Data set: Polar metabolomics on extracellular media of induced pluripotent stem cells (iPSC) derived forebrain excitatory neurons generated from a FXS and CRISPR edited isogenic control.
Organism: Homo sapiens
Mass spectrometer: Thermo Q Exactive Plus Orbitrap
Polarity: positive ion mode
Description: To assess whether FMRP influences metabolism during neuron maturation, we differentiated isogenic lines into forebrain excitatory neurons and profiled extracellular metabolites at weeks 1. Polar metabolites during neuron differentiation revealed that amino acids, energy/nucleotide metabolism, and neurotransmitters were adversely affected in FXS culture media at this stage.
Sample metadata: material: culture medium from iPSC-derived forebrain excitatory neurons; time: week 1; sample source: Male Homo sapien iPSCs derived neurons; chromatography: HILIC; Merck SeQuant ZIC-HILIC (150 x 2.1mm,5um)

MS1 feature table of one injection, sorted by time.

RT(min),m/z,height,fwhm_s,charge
3.28,209.128,7.3e4,123,-
3.28,146.060,6.9e4,50,-
3.28,189.113,6.7e4,111,-
3.28,168.102,6.6e4,16,-
3.28,202.144,5.9e4,27,-
3.28,85.040,4.8e4,80,-
3.28,223.119,4.7e4,9,-
3.28,169.142,4.5e4,19,-
3.28,182.118,4.0e4,17,-
3.30,124.053,4.4e5,9,-
3.30,80.050,3.6e5,14,-
3.30,145.097,1.4e5,156,-
3.30,174.128,1.4e5,154,-
3.30,844.161,1.2e5,53,-
3.30,260.149,1.0e5,20,-
3.30,136.056,7.6e4,9,-
3.30,236.164,6.6e4,37,-
3.30,252.048,6.0e4,26,-
3.30,180.088,5.7e4,6,-
3.30,634.173,5.5e4,29,-
3.30,174.077,5.2e4,39,-
3.30,263.139,4.6e4,29,-
3.33,220.108,4.4e5,23,1
3.33,343.123,2.8e5,40,-
3.33,143.118,1.1e5,149,-
3.33,259.108,9.7e4,17,-
3.33,250.107,8.9e4,24,-
3.33,113.091,7.7e4,146,-
3.33,315.112,6.0e4,29,-
3.33,388.342,5.1e4,37,-
3.33,104.037,4.6e4,19,-
3.35,164.082,1.4e5,27,-
3.35,137.107,6.9e4,116,-
3.35,237.134,6.2e4,33,-
3.35,114.111,5.3e4,72,-
3.37,139.098,1.5e5,29,-
3.37,97.040,1.5e5,30,-
3.37,141.102,1.4e5,118,-
3.37,170.118,9.2e4,48,-
3.37,135.092,8.1e4,103,-
3.37,88.113,7.5e4,114,-
3.37,142.098,7.5e4,90,-
3.37,168.077,7.4e4,146,-
3.37,184.108,6.1e4,29,-
3.37,100.087,5.2e4,42,-
3.37,226.108,4.5e4,10,-
3.37,200.165,4.1e4,14,-
3.37,206.154,4.1e4,32,-
3.37,198.124,3.4e4,16,-
3.40,216.123,1.4e5,30,-
3.40,428.275,1.0e5,58,-
3.40,284.197,8.6e4,34,-
3.40,120.066,5.6e4,27,-
3.40,344.127,5.4e4,22,-
3.40,173.129,5.4e4,35,-
3.40,168.149,3.8e4,14,-
3.40,215.139,3.4e4,11,-
3.42,161.082,6.4e4,102,-
3.42,195.113,5.7e4,97,-
3.42,124.112,4.0e4,20,-
3.45,250.093,2.6e5,82,1
3.45,154.097,2.2e5,149,-
3.45,152.082,2.1e5,94,-
3.45,150.103,1.5e5,152,-
3.45,184.097,1.4e5,29,-
3.45,210.196,1.3e5,65,-
3.45,180.138,1.2e5,93,-
3.45,173.100,1.2e5,39,-
3.45,165.114,9.8e4,65,-
3.45,123.067,8.7e4,25,-
3.45,239.106,7.4e4,35,-
3.45,399.027,6.8e4,17,-
3.45,177.077,6.6e4,147,-
3.45,187.144,6.0e4,29,-
3.45,323.117,5.5e4,35,-
3.45,203.184,3.6e4,25,-
3.45,302.125,3.5e4,6,-
3.45,156.113,3.5e4,7,-
3.47,150.077,2.1e5,17,-
3.47,178.114,1.6e5,16,-
3.47,118.082,9.5e4,39,-
3.47,75.056,8.1e4,90,-
3.47,248.078,7.4e4,78,-
3.47,219.124,5.0e4,25,-
3.47,212.084,5.0e4,19,-
3.47,183.113,4.3e4,29,-
3.47,132.089,4.1e4,22,-
3.47,194.092,3.9e4,22,-
3.47,144.077,3.6e4,19,-
3.49,125.082,2.2e5,169,-
3.49,130.086,2.0e5,149,-
3.52,139.123,2.0e5,159,-
3.52,100.051,9.0e4,49,-
3.52,288.155,8.8e4,30,-
3.52,204.124,5.5e4,58,-
3.52,320.135,4.4e4,12,-
3.52,221.074,3.8e4,16,-
3.52,185.092,3.5e4,12,-
3.54,263.096,2.1e5,22,-
3.54,416.373,9.7e4,22,-
3.54,222.112,7.5e4,49,-
3.54,109.101,5.7e4,26,-
3.54,207.124,5.1e4,38,-
3.54,125.090,4.8e4,20,-
3.54,141.051,4.6e4,16,-
3.54,172.169,4.5e4,16,-
3.54,107.049,4.4e4,14,-
3.54,133.101,3.8e4,9,-
3.54,112.095,3.8e4,12,-
3.54,156.138,3.6e4,12,-
3.54,146.071,3.2e4,7,-
3.57,197.103,2.2e5,20,-
3.57,119.049,1.7e5,61,-
3.57,196.133,9.3e4,69,-
3.57,439.328,8.4e4,25,-
3.57,232.118,6.3e4,94,-
3.57,200.128,5.7e4,43,-
3.57,187.108,4.8e4,17,-
3.57,197.128,4.5e4,27,-
3.57,132.081,4.0e4,16,-
3.59,113.071,5.1e5,85,-
3.59,150.128,1.7e5,92,-
3.59,303.123,1.4e5,87,-
3.59,118.082,9.4e4,42,-
3.59,173.082,4.8e4,12,-
3.59,177.088,4.3e4,26,-
3.62,139.050,3.7e5,7,-
3.62,148.087,2.0e5,146,-
3.62,149.071,1.2e5,23,-
3.62,118.091,8.9e4,19,-
3.62,321.167,8.3e4,37,-
3.62,129.055,5.8e4,78,-
3.62,144.113,5.1e4,26,-
3.62,208.181,4.8e4,56,-
3.62,160.062,4.6e4,12,-
3.62,251.054,4.3e4,20,-
3.62,87.100,3.5e4,9,-
3.64,241.986,6.6e4,19,-
3.64,181.097,6.4e4,112,-
3.64,295.201,6.1e4,58,-
3.64,393.297,5.5e4,77,-
3.64,141.139,5.1e4,23,-
3.64,121.051,3.8e4,20,-
3.64,215.158,3.6e4,14,-
3.64,130.050,3.4e4,13,-
3.64,230.139,3.4e4,12,-
3.64,159.157,2.8e4,13,-
3.66,188.164,3.0e5,23,-
3.66,89.108,5.7e4,80,-
3.69,246.170,1.9e5,25,-
3.69,179.120,1.1e5,55,-
3.69,178.133,9.2e4,46,-
3.69,234.918,5.1e4,64,-
3.69,82.066,4.9e4,84,-
3.69,141.085,3.7e4,14,-
3.69,164.070,3.3e4,9,-
3.71,207.018,7.6e4,113,-
3.71,252.109,7.3e4,22,-
3.71,211.144,4.3e4,32,-
3.71,184.181,4.0e4,16,-
3.71,225.123,3.8e4,10,-
3.74,183.088,7.1e4,93,-
3.74,252.025,4.7e4,9,-
3.74,125.038,4.2e4,9,-
3.74,438.378,4.0e4,13,-
3.74,178.199,3.0e4,22,-
3.76,170.072,2.6e5,16,-
3.76,102.128,2.2e5,111,-
3.76,246.134,6.9e4,41,-
3.76,152.107,4.8e4,23,-
3.76,104.037,4.4e4,14,-
3.76,186.944,4.2e4,13,-
3.76,168.946,4.2e4,16,-
3.76,149.060,3.9e4,9,-
3.76,73.085,3.4e4,10,-
3.78,143.082,1.6e5,149,-
3.78,220.133,1.2e5,156,-
3.78,111.075,5.8e4,70,-
3.78,194.137,4.8e4,9,-
3.78,343.307,3.3e4,12,-
3.81,151.087,1.0e5,146,-
3.81,274.055,1.0e5,16,-
3.81,170.061,1.0e5,12,-
3.81,93.045,9.3e4,20,-
3.81,152.076,6.5e4,12,-
3.81,347.140,6.4e4,9,-
3.81,154.123,6.0e4,33,-
3.81,254.175,4.5e4,16,-
3.81,178.035,4.3e4,10,-
3.81,171.138,4.2e4,51,-
3.81,120.066,3.9e4,17,-
3.81,133.097,3.5e4,26,-
3.83,171.078,3.1e5,14,-
3.83,193.097,7.8e4,23,-
3.83,156.981,6.9e4,83,-
3.83,199.108,4.5e4,88,-
3.83,200.165,3.1e4,10,-
3.86,196.077,2.3e5,16,-
3.86,177.139,1.5e5,56,-
3.86,176.093,8.9e4,52,-
3.86,84.045,7.7e4,114,-
3.86,106.065,7.4e4,33,-
3.86,180.113,6.9e4,101,-
3.86,176.082,6.0e4,78,-
3.86,236.164,5.8e4,68,-
3.86,135.081,5.2e4,16,-
3.86,165.066,4.3e4,14,-
3.86,335.157,3.3e4,9,-
3.88,127.123,4.5e5,144,-
3.88,85.077,3.5e5,150,-
3.88,163.098,2.7e5,149,-
3.88,459.148,1.3e5,41,-
3.88,138.103,1.3e5,149,-
3.88,162.103,1.1e5,38,-
3.88,182.092,1.0e5,57,-
3.88,195.081,9.1e4,12,-
3.88,167.082,9.0e4,62,-
3.88,96.056,6.7e4,108,-
3.88,164.107,6.5e4,57,-
3.88,100.087,4.5e4,12,-
3.88,154.050,3.6e4,36,-
3.90,170.087,3.3e5,17,-
3.90,170.091,2.1e5,17,-
3.90,170.068,8.8e4,17,-
3.90,122.060,7.0e4,23,-
3.90,188.129,5.7e4,46,-
3.90,168.102,4.7e4,36,-
3.90,187.144,4.5e4,17,-
3.90,202.921,4.2e4,12,-
3.93,217.118,8.0e4,29,-
3.93,170.153,6.8e4,14,-
3.93,220.056,6.3e4,12,-
3.93,230.248,5.5e4,36,-
3.95,212.033,1.1e5,52,-
3.95,377.145,8.5e4,27,-
3.95,208.133,7.1e4,80,-
3.95,124.039,6.2e4,48,-
3.95,130.050,4.6e4,25,-
3.95,184.133,3.8e4,19,-
3.98,158.096,3.0e5,154,-
3.98,123.092,1.0e5,141,-
3.98,229.155,8.9e4,43,-
3.98,98.097,6.7e4,101,-
3.98,154.061,6.1e4,77,-
3.98,132.089,4.8e4,19,-
3.98,241.986,4.8e4,10,-
3.98,192.077,4.2e4,22,-
4.00,224.114,3.9e5,6,-
4.00,175.123,4.6e4,81,-
4.00,160.062,3.3e4,12,-
4.03,172.169,4.8e4,33,-
4.03,222.149,4.3e4,12,-
4.03,107.049,3.9e4,17,-
4.03,215.077,3.7e4,33,-
4.05,150.077,2.1e5,28,-
4.05,194.104,3.6e4,17,-
4.07,125.071,3.8e5,100,-
4.07,136.087,3.5e5,152,-
4.07,155.154,2.4e5,61,-
4.07,175.098,1.5e5,152,-
4.07,127.050,1.3e5,94,-
4.07,118.082,1.1e5,35,-
4.07,115.050,9.7e4,150,-
4.07,151.061,6.8e4,70,-
4.07,113.082,6.4e4,139,-
4.07,128.090,6.1e4,88,-
4.07,244.059,5.3e4,36,-
4.07,151.073,5.2e4,44,-
4.07,180.077,4.8e4,61,-
4.07,179.081,4.4e4,14,-
4.07,109.102,4.3e4,39,-
4.07,139.061,4.0e4,32,-
4.10,84.081,2.8e5,144,-
4.10,214.108,6.4e4,58,-
4.10,153.113,4.5e4,10,-
4.10,159.149,3.7e4,22,-
4.10,156.113,3.6e4,12,-
4.10,127.098,3.3e4,20,-
4.12,87.056,1.6e5,101,-
4.12,151.116,4.6e4,17,-
4.12,173.129,4.6e4,22,-
4.12,163.133,4.1e4,9,-
4.15,76.076,1.7e5,117,-
4.15,184.108,5.6e4,57,-
4.15,283.165,5.2e4,41,-
4.15,141.051,4.7e4,44,-
4.15,178.086,4.4e4,9,-
4.15,168.946,3.8e4,20,-
4.17,233.158,1.4e5,20,-
4.17,144.927,1.1e5,78,-
4.17,134.081,4.5e4,17,-
4.17,134.118,3.4e4,12,-
4.19,144.102,2.2e5,146,-
4.19,134.071,2.1e5,147,-
4.19,139.087,1.6e5,150,-
4.19,236.092,8.3e4,22,-
4.19,239.106,4.7e4,17,-
4.19,124.041,3.7e4,9,-
4.19,152.093,3.1e4,15,-
4.22,283.122,9.1e4,54,-
4.22,183.113,5.2e4,49,-
4.22,202.922,4.0e4,38,-
4.24,118.082,8.5e4,16,-
4.24,241.986,5.2e4,20,-
4.24,187.144,5.0e4,13,-
4.24,234.134,3.8e4,9,-
4.24,254.175,3.4e4,16,-
4.27,296.051,4.4e4,28,-
4.27,100.087,4.2e4,17,-
4.29,74.061,2.1e5,161,-
4.29,166.975,7.7e4,65,-
4.29,187.098,6.4e4,116,-
4.29,136.056,4.8e4,35,-
4.29,133.101,4.3e4,23,-
4.29,192.124,3.8e4,20,-
4.29,144.077,3.8e4,23,-
4.32,128.071,4.1e5,28,-
4.32,99.067,8.0e4,104,-
4.32,162.112,6.5e4,139,-
4.32,388.342,4.6e4,45,-
4.32,208.170,3.8e4,20,-
4.32,141.085,3.4e4,9,-
4.34,102.092,1.7e5,176,-
4.34,257.149,1.3e5,28,-
4.36,244.098,2.6e5,22,-
4.36,141.066,1.5e5,152,-
4.36,117.103,1.1e5,100,-
4.36,191.093,9.3e4,110,-
4.36,234.185,7.8e4,152,-
4.36,149.074,4.0e4,15,-
4.39,200.102,8.8e4,7,-
4.39,150.091,5.0e4,41,-
4.39,266.080,5.0e4,15,-
4.39,161.071,4.6e4,12,-
4.39,152.118,3.3e4,12,-
4.41,81.045,2.8e5,145,-
4.41,219.124,5.7e4,52,-
4.41,134.027,5.5e4,15,-
4.44,138.066,2.5e5,144,-
4.44,164.093,1.3e5,149,-
4.44,111.067,7.9e4,32,-
4.44,260.072,5.4e4,12,-
4.44,187.108,4.0e4,41,-
4.44,330.060,3.8e4,16,-
4.46,109.076,2.6e5,147,-
4.46,150.077,2.3e5,38,-
4.46,118.083,9.6e4,22,-
4.46,153.077,9.0e4,65,-
4.46,153.066,8.6e4,51,-
4.46,98.080,8.1e4,104,-
4.46,455.185,8.0e4,19,-
4.46,165.139,5.0e4,93,-
4.46,174.077,4.6e4,46,-
4.46,204.124,4.6e4,33,-
4.46,126.074,3.9e4,13,-
4.46,194.104,3.7e4,15,-
4.46,156.138,3.7e4,6,-
4.48,222.085,3.7e5,19,1
4.48,132.066,1.2e5,26,-
4.48,258.134,9.9e4,23,-
4.48,163.112,9.6e4,64,-
4.48,267.173,5.6e4,20,-
4.48,183.149,5.6e4,87,-
4.48,116.082,5.5e4,84,-
4.48,264.109,5.3e4,20,-
4.48,159.077,4.7e4,28,-
4.48,251.069,3.8e4,13,-
4.48,192.077,3.8e4,20,-
4.48,140.038,3.5e4,22,-
4.48,162.077,3.5e4,12,-
4.48,238.180,3.1e4,13,-
4.51,183.076,2.5e5,16,-
4.51,154.086,1.9e5,22,-
4.51,112.051,1.7e5,58,-
4.51,155.082,1.2e5,54,-
4.51,180.102,9.6e4,156,-
4.51,160.097,6.8e4,153,-
4.51,165.066,4.5e4,16,-
4.53,140.082,4.6e5,136,-
4.53,122.071,4.1e5,146,-
4.53,101.071,3.9e5,116,-
4.53,99.056,3.5e5,153,-
4.53,137.082,3.0e5,108,-
4.53,139.018,2.0e5,87,-
4.53,194.067,1.4e5,28,-
4.53,106.053,7.9e4,51,-
4.53,144.113,5.1e4,42,-
4.53,125.038,5.1e4,33,-
4.53,173.082,5.0e4,19,-
4.53,87.100,3.5e4,12,-
4.53,153.114,3.5e4,15,-
4.53,296.051,3.4e4,12,-
4.53,201.089,3.2e4,12,-
4.56,161.096,1.1e5,153,-
4.56,281.106,8.6e4,38,-
4.56,239.106,5.2e4,10,-
4.56,152.093,4.4e4,22,-
4.58,184.097,1.7e5,25,-
4.58,118.082,1.2e5,39,-
4.58,306.128,1.1e5,19,-
